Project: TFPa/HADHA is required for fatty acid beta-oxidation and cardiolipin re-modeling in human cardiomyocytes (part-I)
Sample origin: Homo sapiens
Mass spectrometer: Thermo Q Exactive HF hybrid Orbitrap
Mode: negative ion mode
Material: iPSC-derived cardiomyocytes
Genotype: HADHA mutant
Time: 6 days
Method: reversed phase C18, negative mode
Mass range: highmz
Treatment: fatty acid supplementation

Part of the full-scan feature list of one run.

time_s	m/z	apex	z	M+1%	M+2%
353	1390.9681	1.6e4	-	-	-
353	1334.0978	1.5e4	1	96	-
353	1381.8613	1.9e4	-	-	-
353	1313.0874	1.5e4	1	101	-
354	1579.9744	1.7e4	-	-	-
354	1557.1366	5.5e4	-	-	-
354	1614.1850	5.4e4	1	87	-
354	1669.2250	4.6e4	-	-	-
354	1373.0816	4.0e4	-	-	-
354	1213.7661	3.9e4	1	82	-
354	1534.1197	2.8e4	-	-	-
354	1375.0883	2.4e4	1	40	-
354	1630.1421	2.4e4	1	76	-
354	1647.1585	2.3e4	-	-	-
354	1424.1066	2.3e4	-	-	-
354	1694.2383	2.1e4	-	-	-
354	1289.8438	1.6e4	-	-	-
354	1445.1231	1.8e4	-	-	-
354	1580.1556	7.4e4	1	112	61
354	1561.2097	6.4e4	-	-	-
354	1644.1515	5.7e4	1	95	69
354	1327.1035	2.8e4	-	-	-
355	1414.8876	9.3e4	1	47	16
355	1301.0873	8.7e4	-	-	-
355	1527.1864	8.4e4	-	-	-
355	1682.2321	6.8e4	1	101	-
355	1568.0987	5.7e4	1	110	-
355	1668.2216	4.0e4	-	-	-
355	1670.1684	2.8e4	1	106	70
355	1356.8708	2.6e4	1	32	-
355	1708.2522	2.2e4	1	118	-
355	1389.8452	2.0e4	1	92	-
355	1605.1920	1.6e4	-	-	-
355	1567.1793	6.7e4	-	-	-
355	1462.1757	5.0e4	1	59	-
355	1602.2925	2.2e4	-	-	-
355	1413.8845	1.1e5	-	-	-
355	1615.2464	5.2e4	1	111	-
355	1655.2737	4.2e4	1	95	59
355	1684.2356	4.1e4	-	-	-
355	1399.8658	3.3e4	1	77	-
355	1641.2581	2.1e4	1	120	-
355	1670.2197	1.7e4	-	-	-
356	1629.2531	1.1e5	1	108	-
356	1461.1722	9.0e4	-	-	-
356	1603.2935	2.6e4	-	-	-
356	1688.1756	2.0e4	-	-	-
356	1339.9478	1.8e4	-	-	-
356	1621.1624	5.9e4	-	-	-
356	1576.2750	5.0e4	1	101	62
356	1528.1893	5.0e4	-	-	-
356	1499.1160	4.8e4	-	-	-
356	1563.2567	2.1e4	1	32	-
356	1698.2536	2.0e4	1	63	-
356	1594.1349	4.6e4	1	108	77
356	1524.1292	1.0e5	-	-	-
356	1355.8682	6.2e4	-	-	-
356	1685.2374	2.0e4	-	-	-
356	1711.2569	1.8e4	1	95	65
356	1251.0734	1.6e4	-	-	-
356	1277.0882	8.0e4	-	-	-
356	1570.1373	6.2e4	-	-	-
356	1327.8466	5.2e4	1	76	41
356	1636.2039	4.4e4	1	80	-
356	1622.1641	3.6e4	-	-	-
356	1387.8667	3.2e4	1	71	-
356	1612.1446	3.1e4	1	92	-
356	1346.1143	3.1e4	1	51	-
356	1662.2462	3.0e4	1	62	-
356	1700.2061	2.8e4	1	106	-
356	1345.1144	2.2e4	-	-	-
356	1689.1829	2.2e4	1	81	65
356	1697.2526	2.0e4	-	-	-
356	1714.2306	1.9e4	1	117	-
356	1543.1668	1.5e4	-	-	-
356	1618.1997	8.9e4	1	103	42
356	1609.1906	5.5e4	1	55	35
356	1658.2371	4.1e4	-	-	-
356	1648.2324	3.1e4	1	51	-
356	1498.9087	2.3e4	-	-	-
357	1565.2163	6.7e4	1	106	-
357	1465.1398	7.3e4	1	44	16
357	1571.1374	6.8e4	-	-	-
357	1647.2351	3.3e4	-	-	-
357	1659.2391	4.2e4	1	69	-
357	1497.9053	2.9e4	-	-	-
357	1614.1243	1.7e4	-	-	-
357	1462.1185	1.0e5	1	86	103
357	1605.2532	6.3e4	-	-	-
357	1550.1364	4.5e4	1	83	-
357	1592.2318	3.2e4	1	75	-
357	1644.2328	2.2e4	1	113	-
358	1652.1846	4.1e4	1	58	-
358	1570.1821	7.0e4	-	-	-
358	1591.2343	3.1e4	-	-	-
358	1676.2067	8.1e4	1	95	-
358	1650.1888	6.7e4	1	93	-
358	1690.2223	5.7e4	1	95	-
358	1664.1898	5.3e4	1	96	81
358	1354.1240	3.8e4	1	84	44
358	1600.1368	2.8e4	1	59	-
358	1602.1751	2.8e4	1	91	104
358	1679.1932	2.7e4	1	49	-
358	1578.1609	2.6e4	-	-	-
358	1662.1912	2.3e4	-	-	-
358	1575.1284	2.0e4	-	-	-
358	1669.1631	1.8e4	-	-	-
358	1266.8508	1.7e4	-	-	-
359	1597.1573	5.5e4	-	-	-
359	1518.1709	2.3e4	1	24	-
359	1701.2633	1.6e4	-	-	-
359	1596.2191	1.1e5	-	-	-
359	1562.2158	2.9e4	1	124	-
359	1617.2476	6.9e4	1	95	-
359	1678.2100	4.3e4	-	-	-
359	1631.2734	9.5e4	1	99	59
359	1598.1400	4.9e4	1	81	-
359	1692.2182	4.1e4	1	77	54
359	1663.1992	2.3e4	-	-	-
359	1699.2660	2.0e4	-	-	-
360	1566.1819	9.9e4	-	-	-
360	1606.2536	5.8e4	1	72	-
360	1645.2769	5.3e4	-	-	-
360	1577.1539	3.5e4	-	-	-
360	1725.2770	2.8e4	1	98	49
360	1630.2082	2.7e4	-	-	-
360	1265.8456	2.1e4	-	-	-
360	1739.2922	1.8e4	1	87	64
360	1518.0763	2.9e4	1	110	-
360	1643.2609	1.2e5	1	86	-
360	1612.1975	7.5e4	1	62	-
360	1642.2496	5.3e4	-	-	-
360	1688.2014	3.1e4	1	100	-
360	1615.1186	3.0e4	-	-	-
360	1706.1378	1.5e4	-	-	-
361	1702.2206	1.2e5	1	99	57
361	1553.1963	8.8e4	1	97	47
361	1520.1039	8.5e4	1	91	-
361	1549.1350	5.4e4	-	-	-
361	1526.1525	5.3e4	1	96	61
361	1396.1342	5.0e4	1	97	55
361	1628.2094	3.6e4	1	108	-
361	1552.1602	3.3e4	-	-	-
361	1471.0915	2.9e4	-	-	-
361	1500.1248	2.1e4	1	49	-
361	1716.2410	9.5e4	1	101	63
361	1508.1051	4.2e4	1	89	55
361	1586.1077	3.9e4	1	119	-
361	1534.1189	3.7e4	-	-	-
362	1345.1136	4.1e4	1	111	47
362	1415.0936	3.7e4	1	118	64
362	1535.1215	3.5e4	-	-	-
362	1479.9860	2.1e4	-	-	-
362	1557.3575	2.0e4	-	-	-
362	1267.8692	1.8e4	1	89	-
362	1626.1571	5.6e4	-	-	-
362	1529.1926	4.6e4	-	-	-
362	1502.1545	4.2e4	-	-	-
362	1381.9552	2.8e4	-	-	-
362	1555.9229	2.7e4	1	98	45
362	1303.1023	2.5e4	-	-	-
362	1556.4026	2.4e4	1	101	60
362	1714.1466	2.3e4	1	96	-
362	1339.9075	1.5e4	-	-	-
363	1586.2170	4.2e4	1	55	28
363	1668.2605	1.9e4	-	-	-
363	1593.1772	1.6e4	-	-	-
363	1383.9609	1.6e4	1	61	-
363	1647.2371	1.1e5	1	57	21
363	1624.1390	9.3e4	-	-	-
363	1484.1060	5.6e4	1	82	47
363	1503.1591	3.8e4	1	76	19
363	1382.9592	2.9e4	-	-	-
363	1627.1613	2.5e4	-	-	-
363	1669.2614	2.2e4	1	68	-
363	1619.1523	2.0e4	-	-	-
363	1304.1070	1.9e4	1	46	-
363	1721.1780	1.8e4	-	-	-
364	1625.1503	9.0e4	-	-	-
364	1706.1488	2.0e4	1	105	-
364	1646.2342	1.1e5	-	-	-
364	1720.1732	2.3e4	-	-	-
364	1269.0817	2.7e4	1	89	-
364	1742.2548	1.9e4	1	108	-
364	1572.1396	2.1e4	-	-	-
365	1616.1205	2.2e4	-	-	-
365	1574.1359	5.2e4	-	-	-
365	1642.1391	3.4e4	-	-	-
365	1728.2378	3.3e4	1	77	58
365	1686.2618	2.6e4	1	67	-
365	1586.0896	2.4e4	-	-	-
365	1667.1667	2.2e4	1	55	43
365	1672.2500	1.8e4	1	73	53
365	1656.1312	1.8e4	1	83	-
365	1588.1510	1.2e5	1	98	77
365	1596.1641	1.6e4	-	-	-
365	1570.1284	1.8e4	1	82	-
366	1447.0948	5.2e4	1	58	-
366	1575.1365	4.2e4	1	91	-
366	1518.0819	2.4e4	1	100	-
366	1210.8048	2.3e4	1	72	37
366	1599.1532	2.0e4	-	-	-
366	1643.1289	1.7e4	-	-	-
366	1277.8426	1.6e4	1	77	-
366	1446.0914	5.8e4	-	-	-
366	1468.0695	2.3e4	1	113	-
366	1517.1757	7.8e4	1	52	11
366	1614.1723	5.7e4	1	106	67
366	1600.1551	3.5e4	1	69	60
366	1598.1647	2.6e4	1	86	-
366	1617.1407	2.5e4	-	-	-
366	1592.0970	2.4e4	1	63	-
366	1365.0775	1.9e4	1	86	53
367	1434.0895	1.7e4	-	-	-
367	1542.0748	1.7e4	1	111	-
367	1568.0931	1.9e4	1	96	-
368	1536.0926	4.9e4	-	-	-
368	1622.1747	3.5e4	1	95	105
368	1648.1883	3.0e4	1	105	-
368	1570.0754	2.3e4	1	78	-
368	1576.0831	2.3e4	1	91	-
368	1618.1534	1.9e4	-	-	-
368	1632.2036	1.8e4	1	95	-
368	1342.1037	1.8e4	1	80	-
368	1435.0933	1.6e4	1	54	-
368	1544.0961	4.9e4	1	94	-
368	1480.1198	3.0e4	1	85	83
368	1578.0675	2.9e4	1	110	-
368	1550.1916	8.5e4	1	116	49
368	1613.0756	1.7e4	-	-	-
368	1603.1040	6.1e4	1	103	77
368	1537.1015	4.9e4	-	-	-
368	1641.1882	3.8e4	1	48	-
368	1580.0786	3.6e4	-	-	-
368	1563.2260	3.5e4	1	97	41
368	1583.0905	2.5e4	-	-	-
368	1505.1124	2.4e4	-	-	-
368	1610.1038	2.4e4	1	115	-
368	1617.1764	1.8e4	-	-	-
368	1587.1467	1.5e4	-	-	-
369	1560.1787	1.1e5	-	-	-
369	1597.0884	7.4e4	-	-	-
369	1468.1144	6.6e4	1	96	-
369	1334.0985	4.1e4	1	91	-
369	1462.1138	3.8e4	-	-	-
369	1555.2197	3.6e4	1	125	54
369	1678.0887	2.5e4	1	68	51
369	1513.1869	2.0e4	-	-	-
369	1578.2121	1.9e4	-	-	-
370	1510.1279	7.2e4	1	28	-
370	1588.0811	6.5e4	1	109	36
370	1576.2042	4.1e4	1	91	-
370	1498.3478	2.9e4	1	120	-
370	1582.0859	1.7e4	-	-	-
370	1596.0868	9.9e4	-	-	-
370	1460.1070	9.0e4	1	98	-
370	1569.1986	8.0e4	1	39	-
370	1602.1037	6.5e4	-	-	-
370	1400.0998	5.5e4	1	58	-
370	1561.1826	4.1e4	-	-	-
370	1280.0876	3.6e4	1	84	47
370	1498.9002	3.5e4	-	-	-
370	1505.1935	3.2e4	-	-	-
370	1470.1223	3.2e4	-	-	-
370	1574.1865	2.5e4	-	-	-
370	1490.8967	2.3e4	-	-	-
370	1279.9970	2.0e4	-	-	-
370	1584.0915	1.9e4	-	-	-
370	1365.9641	1.8e4	1	94	-
370	1594.0982	4.8e4	-	-	-
370	1243.8678	1.8e4	1	103	-
370	1671.0912	1.7e4	-	-	-
370	1499.3042	2.8e4	-	-	-
370	1491.3424	2.8e4	-	-	-
370	1251.8832	1.9e4	-	-	-
370	1340.8642	1.8e4	-	-	-
371	1392.0940	6.4e4	1	56	22
371	1598.0819	3.5e4	-	-	-
371	1486.1157	2.8e4	1	82	-
371	1670.0935	1.7e4	-	-	-
371	1584.1967	7.8e4	1	94	36
371	1536.1285	6.7e4	1	77	-
371	1510.1943	6.0e4	1	43	-
371	1399.0927	5.2e4	-	-	-
371	1463.1286	3.3e4	-	-	-
371	1591.1804	3.2e4	-	-	-
371	1581.0886	2.6e4	-	-	-
371	1348.1141	2.1e4	1	114	51
371	1586.1186	2.0e4	-	-	-
371	1357.9541	1.7e4	1	86	-
371	1618.0805	1.5e4	-	-	-
372	1503.1920	2.6e4	-	-	-
372	1294.1029	2.6e4	1	87	56
372	1379.9921	2.5e4	-	-	-
372	1302.1087	2.3e4	1	84	29
372	1391.0907	6.6e4	-	-	-
372	1592.2003	5.1e4	-	-	-
372	1595.1061	4.8e4	-	-	-
372	1599.0838	1.7e4	-	-	-
372	1488.1193	1.5e4	-	-	-
373	1542.1481	8.1e4	-	-	-
373	1477.8767	5.5e4	-	-	-
373	1404.8430	4.7e4	-	-	-
373	1562.1456	3.7e4	-	-	-
373	1419.8637	3.0e4	1	58	-
373	1594.2173	2.5e4	-	-	-
373	1463.8612	1.0e5	1	83	32
373	1417.8557	8.9e4	1	67	-
373	1437.8461	6.8e4	-	-	-
373	1403.8390	6.2e4	-	-	-
373	1451.8591	5.3e4	-	-	-
373	1377.8239	4.9e4	-	-	-
373	1543.2136	4.6e4	1	140	85
373	1478.8807	4.4e4	1	47	-
373	1606.0859	3.8e4	1	61	36
373	1449.8450	3.5e4	1	89	-
373	1563.1423	3.5e4	1	87	-
373	1628.1155	3.0e4	1	99	-
373	1553.1424	2.5e4	-	-	-
373	1405.8486	2.1e4	-	-	-
373	1622.1078	2.1e4	1	132	-
373	1426.1180	2.0e4	1	41	-
373	1495.8358	1.9e4	-	-	-
373	1578.0631	1.9e4	-	-	-
373	1587.1225	1.7e4	-	-	-
373	1632.1036	3.2e4	-	-	-
373	1614.0867	2.2e4	-	-	-
373	1601.1603	2.1e4	-	-	-
374	1453.8403	2.7e4	1	95	70
374	1638.1126	1.9e4	-	-	-
374	1575.2468	5.3e4	1	100	-
374	1633.0907	1.9e4	1	70	-
374	1391.8397	6.2e4	1	91	38
374	1349.8172	5.5e4	1	32	-
374	1438.8498	5.2e4	1	56	29
374	1583.2478	4.8e4	1	85	-
374	1452.8641	3.3e4	-	-	-
374	1378.8262	3.3e4	1	62	-
374	1423.8251	2.4e4	1	89	-
374	1552.2325	2.3e4	1	90	-
374	1636.1165	1.8e4	-	-	-
374	1580.1437	1.2e5	1	99	-
374	1609.2667	8.0e4	1	108	54
374	1631.1027	4.3e4	-	-	-
374	1211.7498	2.7e4	-	-	-
374	1600.1662	2.7e4	-	-	-
374	1427.8153	2.3e4	1	84	62
374	1622.1499	2.1e4	-	-	-
374	1394.8166	1.9e4	-	-	-
374	1565.1312	1.9e4	-	-	-
374	1425.1143	1.8e4	-	-	-
374	1625.2055	1.6e4	-	-	-
374	1667.2405	1.6e4	-	-	-
374	1331.8168	1.6e4	-	-	-
374	1691.2714	1.6e4	-	-	-
374	1603.2667	1.6e4	-	-	-
374	1659.2418	1.6e4	1	118	72
375	1662.1291	1.5e4	1	78	-
375	1584.2667	3.2e4	-	-	-
375	1692.2781	1.8e4	-	-	-
375	1601.2660	2.3e4	1	109	-
375	1361.8689	2.4e4	1	90	-
376	1586.2684	2.4e4	1	55	-
376	1212.7524	1.8e4	-	-	-
378	1590.0990	2.5e4	-	-	-
378	1572.1328	9.3e4	1	102	-
378	1596.1291	5.1e4	1	98	-
378	1577.1957	4.4e4	-	-	-
378	1641.1097	3.2e4	-	-	-
378	1665.1257	2.8e4	1	83	53
378	1643.1274	2.5e4	1	73	-
378	1656.1243	2.5e4	1	99	65
378	1511.1557	2.0e4	-	-	-
378	1634.2059	1.8e4	-	-	-
378	1663.1427	2.2e4	1	112	-
378	1632.1990	1.7e4	-	-	-
378	1542.1885	2.2e4	-	-	-
379	1616.1032	2.9e4	-	-	-
379	1662.1405	2.3e4	-	-	-
379	1557.1363	1.2e5	-	-	-
379	1638.1112	5.6e4	-	-	-
379	1571.1179	4.0e4	-	-	-
379	1537.1640	3.1e4	1	78	-
379	1642.1185	2.7e4	-	-	-
379	1594.1153	2.3e4	1	98	-
379	1561.1671	1.2e5	1	32	-
379	1546.1181	1.1e5	-	-	-
379	1531.1205	9.9e4	-	-	-
379	1498.1238	7.4e4	1	94	-
379	1510.1455	6.7e4	-	-	-
379	1639.1048	6.5e4	-	-	-
379	1570.1127	4.9e4	-	-	-
379	1615.0920	4.1e4	-	-	-
379	1553.1850	4.0e4	-	-	-
379	1617.1144	3.8e4	1	63	-
379	1606.1934	2.5e4	-	-	-
379	1633.2138	2.1e4	-	-	-
379	1426.1177	2.0e4	-	-	-
380	1630.1064	4.1e4	1	113	-
380	1589.0792	1.9e4	-	-	-
